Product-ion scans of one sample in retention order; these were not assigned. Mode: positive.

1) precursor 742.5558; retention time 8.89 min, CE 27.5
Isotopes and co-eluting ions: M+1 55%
strong (>30%): 184.074
medium (5-30%): 91.952
weak (<5%): 86.097 344.004

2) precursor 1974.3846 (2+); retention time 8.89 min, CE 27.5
strong (>30%): 325.896 478.330 482.203 526.335 621.495 647.974 782.574 783.575 804.560 817.057 1143.905 1192.331 1620.885 2700.118

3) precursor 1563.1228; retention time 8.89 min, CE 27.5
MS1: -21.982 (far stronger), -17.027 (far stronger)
strong (>30%): 184.074
weak (<5%): 782.571

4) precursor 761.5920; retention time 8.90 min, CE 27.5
strong (>30%): 184.074 185.078
medium (5-30%): 86.097 186.078
weak (<5%): 91.951 187.082

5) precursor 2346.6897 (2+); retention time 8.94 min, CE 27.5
strong (>30%): 782.571
medium (5-30%): 621.488 622.489 745.484 757.286 783.578 804.552 805.548 1050.329 1221.498 1564.136 1565.139 2314.667 3024.847

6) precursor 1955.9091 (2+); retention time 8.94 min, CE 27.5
strong (>30%): 782.575 804.554
medium (5-30%): 598.493 621.489 622.493 745.482 781.544 783.583 802.417 805.561 852.196 863.567 1564.149 3465.796

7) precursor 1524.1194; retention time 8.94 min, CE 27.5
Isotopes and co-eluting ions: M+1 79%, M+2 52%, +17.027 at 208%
strong (>30%): 184.074
weak (<5%): 125.000

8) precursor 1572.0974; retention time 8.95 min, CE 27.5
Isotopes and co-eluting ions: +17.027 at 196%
strong (>30%): 184.074
medium (5-30%): 647.507
weak (<5%): 125.000 782.573

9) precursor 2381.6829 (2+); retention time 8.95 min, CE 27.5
strong (>30%): 621.487 745.483 804.553
medium (5-30%): 599.505 622.488 647.504 648.509 746.480 771.490 782.574 805.555 830.573 831.575 1586.101

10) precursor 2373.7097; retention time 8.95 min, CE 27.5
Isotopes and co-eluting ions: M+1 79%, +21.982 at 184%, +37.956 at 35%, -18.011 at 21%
strong (>30%): 184.074
medium (5-30%): 621.488 622.490 647.502
weak (<5%): 185.078 198.090 745.488 782.574 804.560 805.565

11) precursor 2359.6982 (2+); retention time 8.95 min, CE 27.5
strong (>30%): 621.487 622.492 745.477 746.487 782.572 804.557 805.559
medium (5-30%): 597.491 647.504 780.550 781.557 783.580 808.586 830.576

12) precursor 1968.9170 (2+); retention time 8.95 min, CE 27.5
strong (>30%): 621.486 622.489 745.481 782.570 783.573 804.553 805.557
medium (5-30%): 597.488 647.504 746.493 780.559 806.564 808.582 830.574

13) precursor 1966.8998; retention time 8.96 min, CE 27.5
strong (>30%): 184.074 621.488 622.489
medium (5-30%): 146.982 198.089 597.486 599.506 647.508 721.485 745.482 746.491 780.554 804.551 805.558

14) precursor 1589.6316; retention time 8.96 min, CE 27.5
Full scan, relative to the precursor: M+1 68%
strong (>30%): 184.074

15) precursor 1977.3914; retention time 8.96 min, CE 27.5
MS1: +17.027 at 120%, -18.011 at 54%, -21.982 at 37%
strong (>30%): 184.074 621.490 745.480
medium (5-30%): 146.982 198.089 489.240 559.487 610.441 622.491 647.506 746.495 804.555 830.558 965.024

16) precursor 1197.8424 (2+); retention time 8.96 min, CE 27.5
strong (>30%): 184.074 598.492 621.487 622.493 647.505 648.513 745.477 746.484
medium (5-30%): 608.368 804.555 805.560 831.581 1596.585 1949.468

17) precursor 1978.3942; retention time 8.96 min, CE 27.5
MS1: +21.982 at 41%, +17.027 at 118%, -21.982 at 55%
strong (>30%): 184.074 621.488 745.479 804.555
medium (5-30%): 146.982 198.090 597.492 622.491 647.501 721.483 746.483 771.500 780.553 805.564

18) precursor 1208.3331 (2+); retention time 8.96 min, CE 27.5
strong (>30%): 621.487 647.502 745.475 804.553
medium (5-30%): 385.365 771.496 830.571

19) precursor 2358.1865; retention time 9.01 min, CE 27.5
strong (>30%): 184.073 559.531 1697.911
medium (5-30%): 284.197 377.701 483.046 484.612 524.924 607.301

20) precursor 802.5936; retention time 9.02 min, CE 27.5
strong (>30%): 184.074
medium (5-30%): 91.948 91.954
weak (<5%): 86.097 203.097 389.193

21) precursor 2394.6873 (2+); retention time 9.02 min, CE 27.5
strong (>30%): 410.607 744.973 937.713 3543.183

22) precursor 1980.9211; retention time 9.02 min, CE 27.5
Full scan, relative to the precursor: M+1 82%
strong (>30%): 172.948 182.299 184.073 187.687 264.796 272.872 404.003 535.504 537.522 942.615 1489.859

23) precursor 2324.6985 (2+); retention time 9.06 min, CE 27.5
strong (>30%): 597.482 721.484 722.480 758.571 780.550 781.556 808.586
medium (5-30%): 598.494 599.499 759.577 782.568 830.570 1516.108 1567.179

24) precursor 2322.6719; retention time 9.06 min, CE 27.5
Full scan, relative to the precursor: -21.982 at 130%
strong (>30%): 184.074 597.488 598.491 721.480 722.484 780.552
medium (5-30%): 198.090 575.509 647.503 648.505 771.502 781.562 782.564 830.573

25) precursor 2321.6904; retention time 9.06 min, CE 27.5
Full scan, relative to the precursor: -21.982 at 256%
strong (>30%): 184.074 575.504 597.487 721.480 780.554
medium (5-30%): 198.089 576.505 598.490 621.492 647.506 722.485 781.558 804.557 830.572

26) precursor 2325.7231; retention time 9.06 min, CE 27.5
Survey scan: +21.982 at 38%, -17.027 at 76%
strong (>30%): 184.074
medium (5-30%): 185.078
weak (<5%): 198.089 758.571

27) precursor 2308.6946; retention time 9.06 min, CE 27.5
strong (>30%): 184.074 597.489 721.482 780.554
medium (5-30%): 185.077 198.089 575.506 576.509 598.486 621.489 745.484 758.576 781.558 1149.153

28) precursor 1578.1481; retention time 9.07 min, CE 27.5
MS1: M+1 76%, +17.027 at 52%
strong (>30%): 184.074
weak (<5%): 820.602

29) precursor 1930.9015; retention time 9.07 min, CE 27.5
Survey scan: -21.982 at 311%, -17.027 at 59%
strong (>30%): 146.982 184.074 597.487 598.488 721.481 780.553
medium (5-30%): 198.089 575.505 576.510 621.490 623.504 722.486 781.553 806.571

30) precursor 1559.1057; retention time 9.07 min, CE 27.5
strong (>30%): 184.074
medium (5-30%): 461.403 502.330 507.740 540.512
weak (<5%): 121.146 121.343 125.000 273.255 295.513 323.785

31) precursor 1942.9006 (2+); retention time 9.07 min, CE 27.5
strong (>30%): 597.488 721.479 780.555 781.560
medium (5-30%): 575.506 598.493 647.503 722.483 771.497 830.571 1637.260 2382.363 2470.075 2629.128

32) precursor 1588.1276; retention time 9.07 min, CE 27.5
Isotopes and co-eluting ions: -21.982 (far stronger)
strong (>30%): 146.982 184.074 647.501 780.559
medium (5-30%): 114.158 118.857 124.950 141.690 178.158 190.053 278.169 460.445 512.883 597.491

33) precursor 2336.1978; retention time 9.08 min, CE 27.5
strong (>30%): 184.074 597.489 598.493 721.486 780.562 781.557
medium (5-30%): 311.086 350.560 447.880 468.882 521.668 553.362 722.485 867.668

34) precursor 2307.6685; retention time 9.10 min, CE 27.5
strong (>30%): 184.074 502.332
medium (5-30%): 185.077 198.090 451.820 478.332 545.093 575.506 597.487 652.566 721.476 780.557 1111.733 2175.105

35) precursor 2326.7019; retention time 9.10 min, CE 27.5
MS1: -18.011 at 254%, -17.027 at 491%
strong (>30%): 184.074
medium (5-30%): 185.077
weak (<5%): 758.576 759.574 760.581 1474.753

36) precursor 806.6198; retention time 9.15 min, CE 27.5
strong (>30%): 184.074
medium (5-30%): 86.097 146.982 623.503
weak (<5%): 601.521

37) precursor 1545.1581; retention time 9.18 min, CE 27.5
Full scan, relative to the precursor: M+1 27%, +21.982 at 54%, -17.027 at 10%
strong (>30%): 184.074
medium (5-30%): 185.077 186.078
weak (<5%): 125.000 198.090 502.331

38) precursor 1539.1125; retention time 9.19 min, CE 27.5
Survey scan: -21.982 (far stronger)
strong (>30%): 146.982 597.487 598.491 721.480 780.554
medium (5-30%): 184.074 198.090 465.240 575.506 576.509 722.483 781.557

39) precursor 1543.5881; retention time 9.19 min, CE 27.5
strong (>30%): 184.074
medium (5-30%): 185.077
weak (<5%): 125.000

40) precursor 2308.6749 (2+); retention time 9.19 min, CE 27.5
strong (>30%): 597.487 721.480 780.554 781.557
medium (5-30%): 575.505 598.490 623.503 722.484 747.496 782.555 806.569 807.571 1538.116 1539.120

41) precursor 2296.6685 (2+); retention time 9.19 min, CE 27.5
strong (>30%): 597.487 721.480 780.554
medium (5-30%): 575.505 598.491 722.483 781.556 1538.116
weak (<5%): 772.586 1539.108

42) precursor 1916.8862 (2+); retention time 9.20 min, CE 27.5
strong (>30%): 597.487 721.480 780.553
medium (5-30%): 575.505 598.491 722.485 781.557 1538.114
weak (<5%): 576.511

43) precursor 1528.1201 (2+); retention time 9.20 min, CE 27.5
strong (>30%): 478.331 502.331 575.503 597.488 721.479 758.573 780.552 781.557 1148.841
medium (5-30%): 503.337 598.486 722.488 759.572 1528.127

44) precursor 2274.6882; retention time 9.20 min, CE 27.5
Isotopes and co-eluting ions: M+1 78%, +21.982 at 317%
strong (>30%): 184.074
medium (5-30%): 758.571

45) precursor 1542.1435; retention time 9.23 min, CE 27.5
strong (>30%): 184.074

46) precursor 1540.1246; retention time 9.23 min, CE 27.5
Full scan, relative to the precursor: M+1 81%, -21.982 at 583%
strong (>30%): 184.074
medium (5-30%): 146.982 597.487 598.491
weak (<5%): 125.000 198.089 721.480 722.483 780.552 781.557 782.566

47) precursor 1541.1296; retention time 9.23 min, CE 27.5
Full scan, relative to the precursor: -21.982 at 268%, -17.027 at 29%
strong (>30%): 184.074
weak (<5%): 125.000 146.982 185.077

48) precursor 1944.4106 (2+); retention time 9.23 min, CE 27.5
strong (>30%): 597.488 598.490 623.503 721.480 747.496 780.554 781.557 806.569 807.573
medium (5-30%): 575.505 601.521 624.506 722.483 748.500

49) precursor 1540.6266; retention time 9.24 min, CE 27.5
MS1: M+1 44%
strong (>30%): 184.074
medium (5-30%): 146.982 597.487
weak (<5%): 125.000 198.089 598.490 721.482

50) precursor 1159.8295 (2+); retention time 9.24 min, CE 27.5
strong (>30%): 597.487 721.480 780.554
medium (5-30%): 575.504 576.511 598.491 722.483 781.556
weak (<5%): 465.242

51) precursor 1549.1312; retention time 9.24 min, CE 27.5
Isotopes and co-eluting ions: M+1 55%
strong (>30%): 184.074
medium (5-30%): 185.078
weak (<5%): 198.089

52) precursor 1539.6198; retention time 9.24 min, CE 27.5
strong (>30%): 146.982 184.074 597.487 598.491 721.480 780.553
medium (5-30%): 198.090 575.505 576.509 599.492 722.484 781.556 782.561
weak (<5%): 465.237

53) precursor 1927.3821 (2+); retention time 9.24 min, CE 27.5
strong (>30%): 300.493 478.330 502.335 586.567 759.572 777.545 784.593 1061.562 1156.337 1156.811 1169.842 1343.262 1548.067 1548.594

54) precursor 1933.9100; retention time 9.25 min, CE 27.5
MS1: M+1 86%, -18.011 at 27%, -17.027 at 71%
strong (>30%): 184.074
medium (5-30%): 146.982 198.089 597.486 598.490 623.504 721.480 722.482 747.498 780.553 781.557 806.570
weak (<5%): 624.509 782.561

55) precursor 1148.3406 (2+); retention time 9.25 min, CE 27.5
strong (>30%): 184.073 721.478
medium (5-30%): 165.273 192.245 194.242 239.780 263.962 416.960 714.495 1069.045 1607.901

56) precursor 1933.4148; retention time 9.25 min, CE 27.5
strong (>30%): 146.982 184.074 597.487
medium (5-30%): 198.090 575.503 598.491 623.502 624.504 721.479 722.489 747.495 780.553 781.556 806.572

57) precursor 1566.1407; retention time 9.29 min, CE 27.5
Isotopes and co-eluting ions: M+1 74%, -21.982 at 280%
strong (>30%): 184.074
medium (5-30%): 146.982 597.487 598.490 623.503 624.506
weak (<5%): 198.090 721.480 722.483 747.497 748.499 781.556 806.570 807.571

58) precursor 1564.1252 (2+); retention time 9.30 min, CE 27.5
strong (>30%): 597.487 623.503 721.480 747.496 780.554 806.569
medium (5-30%): 465.237 575.505 598.491 601.519 722.479 781.555 807.578 1564.129

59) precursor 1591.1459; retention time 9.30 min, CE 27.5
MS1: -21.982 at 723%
strong (>30%): 146.982 184.074 623.503 624.506 747.496 806.569
medium (5-30%): 198.090 465.240 597.490 601.520 602.523 748.500 807.574
weak (<5%): 185.077

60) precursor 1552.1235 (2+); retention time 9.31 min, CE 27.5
strong (>30%): 597.488 598.490 623.501 721.480 722.484 780.554 781.557
medium (5-30%): 575.506 624.504 747.497 748.505 785.598 806.568 807.570

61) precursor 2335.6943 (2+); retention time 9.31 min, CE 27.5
strong (>30%): 597.485 623.503 721.479 747.495 780.554 781.560 806.570
medium (5-30%): 575.500 598.490 624.507 722.482 748.506 807.574 1564.125

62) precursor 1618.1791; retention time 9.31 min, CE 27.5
strong (>30%): 184.074
weak (<5%): 146.982 185.076

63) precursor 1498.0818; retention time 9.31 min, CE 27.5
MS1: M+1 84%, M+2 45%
strong (>30%): 184.074
weak (<5%): 125.001 758.566

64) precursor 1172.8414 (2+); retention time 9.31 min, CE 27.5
strong (>30%): 597.487 598.490 623.503 721.481 780.553 806.573
medium (5-30%): 575.505 601.523 624.507 722.485 747.495 748.502 781.558 807.575

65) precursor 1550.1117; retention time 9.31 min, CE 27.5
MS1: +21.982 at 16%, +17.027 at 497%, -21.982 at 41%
strong (>30%): 184.074
weak (<5%): 784.591

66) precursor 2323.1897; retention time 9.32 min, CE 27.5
strong (>30%): 184.074 575.507 597.487 598.489 623.503 721.479 747.498 780.553 781.558 806.569
medium (5-30%): 198.090 624.508 722.486 748.504

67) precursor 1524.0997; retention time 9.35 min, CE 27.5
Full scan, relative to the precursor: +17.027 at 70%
strong (>30%): 184.074
medium (5-30%): 185.078
weak (<5%): 125.000

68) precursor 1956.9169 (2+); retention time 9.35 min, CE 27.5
strong (>30%): 597.489 623.503 721.482 747.496 780.554 806.568 807.573
medium (5-30%): 575.505 598.490 601.524 624.506 722.485 748.500 781.556

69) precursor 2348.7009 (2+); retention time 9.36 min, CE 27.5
strong (>30%): 597.490 623.502 721.483 747.495 780.554 781.562 806.569 807.573
medium (5-30%): 575.504 598.491 601.519 624.508 722.479 748.499

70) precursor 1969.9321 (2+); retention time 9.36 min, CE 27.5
strong (>30%): 597.484 623.503 721.481 747.496 780.556 806.570 807.574
medium (5-30%): 575.506 598.491 601.523 624.508 722.482 748.498 781.556

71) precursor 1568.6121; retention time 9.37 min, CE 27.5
strong (>30%): 184.074
weak (<5%): 784.587

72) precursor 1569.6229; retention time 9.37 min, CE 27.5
strong (>30%): 184.074
medium (5-30%): 185.077
weak (<5%): 125.000

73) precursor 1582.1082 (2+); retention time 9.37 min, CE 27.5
strong (>30%): 597.487 623.501 624.508 721.482 747.497 780.556 781.562 806.570 807.579
medium (5-30%): 598.485 601.528 748.484 2640.604 2728.750

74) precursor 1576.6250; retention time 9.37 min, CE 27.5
strong (>30%): 146.982 184.074 597.492 623.502
medium (5-30%): 198.089 575.501 598.496 601.521 621.489 647.504 721.483 747.500 780.557 806.574

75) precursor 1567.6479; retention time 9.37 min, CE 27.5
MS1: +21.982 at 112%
strong (>30%): 184.074
medium (5-30%): 146.982
weak (<5%): 185.077 597.488 623.502

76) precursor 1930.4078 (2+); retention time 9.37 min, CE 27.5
strong (>30%): 597.486 721.474 780.554 781.560 806.569
medium (5-30%): 575.509 598.497 623.507 722.493 747.497 805.304 1600.037 1730.966 3536.100

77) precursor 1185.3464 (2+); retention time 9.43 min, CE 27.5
strong (>30%): 597.488 623.503 624.508 721.480 747.498 780.553 806.571
medium (5-30%): 575.508 598.488 601.523 622.492 748.507 781.562 807.575

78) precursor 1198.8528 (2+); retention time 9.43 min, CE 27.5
strong (>30%): 623.504 624.507 747.497 748.500 806.574
medium (5-30%): 400.188 413.230 597.482 601.515 617.556 649.522 780.564 807.569 929.710

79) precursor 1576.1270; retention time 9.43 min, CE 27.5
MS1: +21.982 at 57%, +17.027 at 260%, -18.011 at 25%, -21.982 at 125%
strong (>30%): 146.982 184.074
medium (5-30%): 575.507 592.536 597.490 598.488 601.520 623.502 635.505 659.083 721.480 747.495 780.556 806.571

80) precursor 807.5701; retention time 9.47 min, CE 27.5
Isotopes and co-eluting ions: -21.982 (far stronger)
strong (>30%): 146.982 184.074
medium (5-30%): 86.097 185.078 602.524 624.506
weak (<5%): 623.503 748.501

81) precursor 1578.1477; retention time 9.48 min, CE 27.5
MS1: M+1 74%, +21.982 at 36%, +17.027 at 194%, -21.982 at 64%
strong (>30%): 184.074
medium (5-30%): 146.982 570.550 592.536 623.509 716.528 775.595
weak (<5%): 125.000 185.077 198.089 279.641 428.586 601.495

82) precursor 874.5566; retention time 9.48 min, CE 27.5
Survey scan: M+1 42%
strong (>30%): 86.097 91.948 91.955 146.982 623.503
medium (5-30%): 209.086 385.842 601.519 747.494 806.560

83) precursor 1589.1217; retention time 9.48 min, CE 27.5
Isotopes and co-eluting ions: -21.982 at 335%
strong (>30%): 184.074
medium (5-30%): 146.982 185.077 592.529 597.487 623.506 624.507 747.501
weak (<5%): 198.090 510.001 598.494 647.508 648.510 721.479

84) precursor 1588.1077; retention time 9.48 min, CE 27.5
strong (>30%): 184.074
medium (5-30%): 146.982 185.077 592.533 597.486 623.504 647.507 771.491
weak (<5%): 198.090 649.520 716.533 721.480 775.604 776.598

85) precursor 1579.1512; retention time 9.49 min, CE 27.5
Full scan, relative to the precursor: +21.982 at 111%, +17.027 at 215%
strong (>30%): 184.074
medium (5-30%): 146.982 185.077 319.740 592.532 621.696 649.522 716.533 1249.925
weak (<5%): 214.117 219.611

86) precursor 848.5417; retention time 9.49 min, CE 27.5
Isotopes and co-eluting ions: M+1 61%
strong (>30%): 184.074
medium (5-30%): 86.097 91.949 91.955 146.982 185.078 186.079 293.763 467.339 597.488 663.734 721.474 780.554
weak (<5%): 391.030

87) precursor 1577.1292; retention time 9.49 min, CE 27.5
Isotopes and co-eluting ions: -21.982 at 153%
strong (>30%): 184.074
medium (5-30%): 146.982
weak (<5%): 185.077 592.531 1284.732

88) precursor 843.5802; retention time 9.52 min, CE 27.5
strong (>30%): 184.074
medium (5-30%): 86.097 91.953 146.982 185.077 592.529
weak (<5%): 716.526 775.593

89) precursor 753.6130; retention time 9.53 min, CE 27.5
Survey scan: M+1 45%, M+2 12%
strong (>30%): 184.074
weak (<5%): 86.097

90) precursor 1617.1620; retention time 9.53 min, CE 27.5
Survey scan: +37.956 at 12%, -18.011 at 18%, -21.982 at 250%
strong (>30%): 184.074
weak (<5%): 185.077

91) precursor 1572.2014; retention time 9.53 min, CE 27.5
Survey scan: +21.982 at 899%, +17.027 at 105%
strong (>30%): 184.074
medium (5-30%): 185.078
weak (<5%): 125.000 186.078

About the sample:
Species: Mus musculus
MS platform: Thermo Q Exactive Orbitrap
Study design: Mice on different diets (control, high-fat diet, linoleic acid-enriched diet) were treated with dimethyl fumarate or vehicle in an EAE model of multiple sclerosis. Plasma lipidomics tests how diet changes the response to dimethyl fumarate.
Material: blood plasma
Medium: control diet
Treatment: vehicle
Sample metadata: diet: ctrl; chromatography: Reversed phase; Thermo Acclaim C30 (150 x 2.1mm,3um)
Data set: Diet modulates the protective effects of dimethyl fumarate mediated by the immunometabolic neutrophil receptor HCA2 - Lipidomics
